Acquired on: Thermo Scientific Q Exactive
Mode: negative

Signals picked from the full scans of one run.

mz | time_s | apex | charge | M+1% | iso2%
657.559 | 197 | 1.3e5 | 1 | 20 | -
94.951 | 202 | 6.6e4 | - | - | -
683.584 | 203 | 4.8e5 | 1 | 45 | 11
340.924 | 207 | 6.9e4 | - | - | -
95.010 | 207 | 6.1e4 | - | - | -
257.240 | 209 | 6.8e4 | - | - | -
257.240 | 212 | 7.8e4 | - | - | -
255.364 | 213 | 6.2e4 | - | - | -
179.038 | 217 | 3.0e5 | - | - | -
198.954 | 217 | 1.3e5 | - | - | -
276.932 | 217 | 9.7e4 | - | - | -
258.921 | 219 | 1.3e5 | - | - | -
94.951 | 219 | 6.5e4 | - | - | -
257.240 | 221 | 7.8e4 | - | - | -
367.358 | 221 | 1.0e5 | - | - | -
257.240 | 223 | 7.9e4 | - | - | -
339.327 | 225 | 6.2e4 | - | - | -
94.005 | 228 | 1.7e5 | - | - | -
396.349 | 229 | 1.7e5 | - | - | -
186.104 | 229 | 1.3e5 | - | - | -
311.296 | 229 | 1.3e5 | 1 | 29 | -
421.227 | 229 | 8.1e4 | 1 | 24 | -
340.204 | 229 | 6.5e4 | - | - | -
281.249 | 229 | 1.8e6 | 1 | 20 | -
248.974 | 229 | 2.2e5 | - | - | -
165.041 | 229 | 1.2e5 | - | - | -
239.060 | 229 | 1.2e5 | - | - | -
223.029 | 229 | 9.8e4 | - | - | -
101.981 | 229 | 9.1e4 | - | - | -
141.011 | 229 | 7.1e4 | - | - | -
213.015 | 230 | 7.1e4 | - | - | -
283.264 | 231 | 7.3e6 | 1 | 19 | 2
339.200 | 231 | 3.5e5 | - | - | -
267.233 | 231 | 2.6e5 | 1 | 18 | -
146.025 | 231 | 1.8e5 | 1 | 10 | -
205.160 | 231 | 9.0e4 | - | - | -
183.037 | 231 | 6.5e4 | - | - | -
311.169 | 232 | 6.4e5 | - | - | -
269.249 | 232 | 5.6e5 | 1 | 17 | -
124.984 | 232 | 1.2e5 | - | - | -
339.928 | 232 | 1.1e5 | - | - | -
134.025 | 232 | 1.1e5 | - | - | -
148.953 | 232 | 1.1e5 | - | - | -
357.938 | 232 | 1.0e5 | - | - | -
191.108 | 232 | 9.5e4 | - | - | -
280.237 | 232 | 7.5e4 | - | - | -
255.233 | 232 | 1.4e7 | 1 | 17 | 1
146.966 | 232 | 1.9e6 | - | - | -
253.218 | 232 | 1.4e6 | 1 | 17 | -
325.185 | 232 | 5.8e5 | 1 | 19 | -
298.943 | 232 | 3.5e5 | - | - | -
265.148 | 232 | 3.0e5 | 1 | 13 | -
98.949 | 232 | 1.6e5 | - | - | -
239.202 | 232 | 1.5e5 | 1 | 18 | -
315.254 | 232 | 8.2e4 | - | - | -
293.180 | 232 | 7.7e4 | - | - | -
241.218 | 234 | 1.2e6 | 1 | 16 | -
297.153 | 234 | 2.9e5 | - | - | -
255.102 | 234 | 1.5e5 | - | - | -
312.172 | 234 | 1.1e5 | - | - | -
221.155 | 234 | 7.0e4 | - | - | -
227.202 | 235 | 1.6e6 | 1 | 14 | -
293.176 | 235 | 6.3e5 | 1 | 17 | -
213.186 | 235 | 2.2e5 | 1 | 12 | -
225.186 | 235 | 1.6e5 | 1 | 17 | -
236.106 | 235 | 8.3e4 | - | - | -
199.170 | 236 | 1.3e6 | 1 | 12 | -
269.212 | 236 | 4.3e5 | 1 | 13 | -
297.244 | 236 | 3.2e5 | 1 | 15 | -
235.182 | 236 | 9.5e4 | - | - | -
295.228 | 236 | 8.6e4 | 1 | 23 | -
157.123 | 237 | 1.2e6 | 1 | 10 | -
265.075 | 237 | 1.1e6 | 1 | 8 | 3
271.228 | 237 | 1.7e5 | 1 | 16 | -
165.056 | 237 | 1.1e5 | - | - | -
213.150 | 237 | 1.1e5 | - | - | -
299.259 | 237 | 1.0e5 | - | - | -
435.203 | 237 | 9.5e4 | - | - | -
163.077 | 237 | 9.3e4 | - | - | -
283.192 | 237 | 8.5e4 | - | - | -
227.166 | 237 | 8.4e4 | - | - | -
285.207 | 237 | 8.2e4 | - | - | -
144.111 | 237 | 6.9e4 | - | - | -
313.239 | 237 | 6.6e4 | - | - | -
311.223 | 237 | 6.4e4 | - | - | -
241.181 | 237 | 6.3e4 | - | - | -
171.103 | 238 | 4.9e5 | 1 | 10 | -
119.947 | 238 | 2.5e5 | - | - | -
242.176 | 238 | 2.3e5 | 1 | 14 | -
134.895 | 238 | 1.7e5 | - | - | -
131.071 | 238 | 1.7e5 | - | - | -
267.091 | 238 | 1.6e5 | - | - | -
92.928 | 238 | 1.3e5 | - | - | -
185.118 | 238 | 1.2e5 | - | - | -
199.134 | 238 | 1.0e5 | - | - | -
187.134 | 238 | 9.9e4 | - | - | -
121.944 | 238 | 8.9e4 | - | - | -
94.925 | 238 | 8.6e4 | - | - | -
215.015 | 238 | 6.6e4 | - | - | -
172.142 | 238 | 6.6e4 | - | - | -
85.029 | 238 | 4.2e5 | - | - | -
297.135 | 238 | 1.0e5 | - | - | -
95.010 | 240 | 9.5e4 | - | - | -
76.970 | 242 | 6.3e5 | - | - | -
96.977 | 242 | 2.2e5 | - | - | -
235.954 | 242 | 2.0e5 | - | - | -
105.989 | 245 | 8.2e5 | - | - | -
243.900 | 245 | 1.2e5 | - | - | -
94.951 | 245 | 8.9e4 | - | - | -
94.951 | 251 | 1.0e5 | - | - | -
95.980 | 253 | 3.2e5 | - | - | -
166.984 | 259 | 1.1e5 | - | - | -
179.038 | 260 | 4.0e5 | - | - | -
115.040 | 266 | 2.3e5 | - | - | -
340.924 | 269 | 6.2e4 | 1 | 20 | -
95.010 | 271 | 9.9e4 | - | - | -
95.011 | 286 | 7.0e4 | - | - | -
94.951 | 287 | 9.9e4 | - | - | -
95.010 | 310 | 8.3e4 | - | - | -
298.914 | 310 | 6.0e4 | - | - | -
94.951 | 311 | 7.3e4 | - | - | -
115.040 | 326 | 2.0e5 | - | - | -
95.010 | 337 | 7.6e4 | - | - | -
94.951 | 344 | 7.9e4 | - | - | -
95.010 | 354 | 7.5e4 | - | - | -
81.046 | 360 | 1.4e5 | - | - | -
86.025 | 371 | 9.5e4 | - | - | -
267.233 | 374 | 8.2e4 | 1 | 20 | -
92.025 | 374 | 8.1e4 | - | - | -
94.951 | 374 | 7.6e4 | - | - | -
106.041 | 375 | 3.5e5 | 1 | 6 | -
254.221 | 378 | 6.3e4 | - | - | -
284.268 | 383 | 4.0e5 | - | - | -
396.349 | 383 | 1.4e5 | 1 | 29 | -
134.973 | 384 | 1.5e5 | - | - | -
159.009 | 387 | 7.0e4 | - | - | -
241.218 | 389 | 3.6e5 | - | - | -
269.212 | 390 | 1.0e5 | - | - | -
152.035 | 395 | 3.6e5 | - | - | -
115.040 | 395 | 2.1e5 | - | - | -
166.051 | 395 | 1.7e5 | - | - | -
200.174 | 395 | 7.5e4 | - | - | -
219.176 | 396 | 6.4e5 | - | - | -
293.176 | 396 | 2.7e5 | - | - | -
297.244 | 396 | 7.7e4 | 1 | 23 | -
298.943 | 405 | 3.7e5 | 1 | 5 | 4
220.179 | 405 | 1.0e5 | - | - | -
94.951 | 407 | 6.8e4 | - | - | -
80.917 | 408 | 7.4e4 | - | - | -
83.025 | 410 | 6.9e5 | 1 | 4 | -
176.984 | 413 | 1.9e5 | - | - | -
165.056 | 413 | 7.5e4 | - | - | -
265.075 | 414 | 5.4e5 | 1 | 8 | 3
267.091 | 414 | 8.8e4 | - | - | -
185.118 | 414 | 8.0e4 | - | - | -
115.076 | 416 | 6.8e5 | 1 | 7 | -
171.103 | 416 | 3.9e5 | 1 | 9 | -
131.071 | 416 | 1.7e5 | - | - | -
187.134 | 416 | 6.9e4 | - | - | -
100.004 | 417 | 3.5e5 | - | - | -
95.025 | 417 | 2.6e5 | - | - | -
242.176 | 417 | 2.4e5 | - | - | -
182.989 | 417 | 9.3e4 | - | - | -
254.177 | 417 | 6.0e4 | - | - | -
96.970 | 420 | 6.2e4 | - | - | -
180.926 | 423 | 7.2e4 | - | - | -
98.025 | 425 | 3.1e5 | - | - | -
71.014 | 425 | 1.0e5 | - | - | -
116.973 | 435 | 1.0e5 | - | - | -
141.070 | 439 | 9.8e4 | - | - | -
141.070 | 445 | 1.1e5 | - | - | -
140.964 | 450 | 8.8e4 | - | - | -
134.047 | 471 | 7.4e5 | 1 | 6 | -
207.945 | 475 | 6.1e4 | - | - | -
141.071 | 478 | 1.1e5 | - | - | -
127.001 | 485 | 1.7e5 | - | - | -
140.963 | 488 | 1.2e5 | - | - | -
218.007 | 491 | 1.4e5 | 1 | 18 | -
140.964 | 493 | 1.0e5 | - | - | -
256.996 | 494 | 7.3e4 | - | - | -
236.971 | 496 | 6.5e4 | - | - | -
140.963 | 497 | 1.0e5 | - | - | -
165.019 | 506 | 1.5e5 | 1 | 8 | -
187.098 | 506 | 1.0e5 | - | - | -
95.010 | 509 | 6.2e4 | - | - | -
117.929 | 512 | 1.2e5 | - | - | -
116.929 | 513 | 1.1e6 | - | - | -
194.906 | 513 | 3.6e5 | - | - | -
134.895 | 513 | 2.7e5 | - | - | -
94.951 | 513 | 6.3e4 | - | - | -
136.892 | 516 | 8.5e4 | - | - | -
141.070 | 519 | 7.6e4 | - | - | -
141.070 | 536 | 9.8e4 | - | - | -
140.964 | 583 | 1.0e5 | - | - | -
133.051 | 587 | 6.9e4 | - | - | -
123.902 | 593 | 7.5e4 | - | - | -
223.020 | 600 | 1.6e5 | - | - | -
115.004 | 602 | 9.3e4 | - | - | -
240.965 | 602 | 8.4e4 | - | - | -
280.957 | 602 | 7.7e4 | - | - | -
